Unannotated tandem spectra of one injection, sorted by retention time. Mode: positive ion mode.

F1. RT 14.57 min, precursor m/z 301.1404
| m/z | rel. int. |
|---|---|
| 51.9121 | 38 |
| 61.9072 | 43 |
| 84.9602 | 102 |
| 113.9308 | 53 |
| 113.9638 | 56 |
| 129.1620 | 50 |
| 141.8408 | 57 |
| 141.9585 | 70 |
| 148.8087 | 73 |
| 206.8882 | 326 |
| 208.8821 | 387 |
| 218.8667 | 394 |
| 219.8969 | 659 |
| 222.8961 | 58 |
| 224.8985 | 266 |
| 226.8922 | 70 |
| 236.8771 | 999 |
| 237.9075 | 898 |
| 245.1178 | 448 |
| 254.8891 | 394 |
| 296.0141 | 65 |
| 301.1407 | 749 |

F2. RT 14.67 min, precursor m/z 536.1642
| m/z | rel. int. |
|---|---|
| 73.0473 | 210 |
| 90.0169 | 58 |
| 149.0446 | 603 |
| 153.0236 | 59 |
| 167.0555 | 310 |
| 173.9837 | 62 |
| 240.0932 | 63 |
| 251.8484 | 62 |
| 281.0493 | 467 |
| 294.8100 | 57 |
| 299.0602 | 999 |
| 344.9766 | 308 |
| 359.0266 | 104 |
| 479.0600 | 67 |
| 489.3551 | 69 |

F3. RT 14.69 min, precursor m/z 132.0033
| m/z | rel. int. |
|---|---|
| 72.9376 | 999 |
| 73.0653 | 51 |
| 88.0046 | 326 |
| 89.0023 | 117 |
| 90.9480 | 253 |
| 97.0097 | 157 |
| 98.0074 | 52 |
| 113.9637 | 787 |
| 115.9641 | 280 |
| 117.9595 | 97 |

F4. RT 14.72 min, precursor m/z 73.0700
| m/z | rel. int. |
|---|---|
| 52.2747 | 204 |
| 53.0032 | 215 |
| 55.0548 | 526 |
| 55.8006 | 207 |
| 56.0501 | 999 |
| 69.7957 | 223 |

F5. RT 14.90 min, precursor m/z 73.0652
| m/z | rel. int. |
|---|---|
| 52.4731 | 75 |
| 55.0549 | 106 |
| 56.0501 | 141 |
| 63.6044 | 70 |
| 64.3340 | 94 |
| 66.5374 | 83 |
| 73.0653 | 999 |

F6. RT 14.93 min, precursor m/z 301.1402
| m/z | rel. int. |
|---|---|
| 59.9902 | 45 |
| 71.0860 | 54 |
| 78.0317 | 45 |
| 84.9600 | 65 |
| 113.9322 | 70 |
| 113.9637 | 74 |
| 189.0900 | 87 |
| 206.8876 | 237 |
| 208.8818 | 123 |
| 218.8676 | 219 |
| 218.9107 | 73 |
| 218.9396 | 68 |
| 219.8972 | 699 |
| 224.8980 | 77 |
| 236.8772 | 529 |
| 236.9493 | 210 |
| 237.9078 | 996 |
| 245.1169 | 437 |
| 254.8895 | 123 |
| 301.1393 | 999 |

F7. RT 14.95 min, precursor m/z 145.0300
| m/z | rel. int. |
|---|---|
| 78.9974 | 52 |
| 84.9601 | 55 |
| 85.9457 | 40 |
| 100.1122 | 118 |
| 103.9556 | 90 |
| 104.0088 | 287 |
| 121.9660 | 65 |
| 122.0191 | 999 |
| 126.9717 | 74 |

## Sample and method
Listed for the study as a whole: Bacteria, Fungi
Instrument: Q Exactive Plus
Material: building material coupon swab
Setting: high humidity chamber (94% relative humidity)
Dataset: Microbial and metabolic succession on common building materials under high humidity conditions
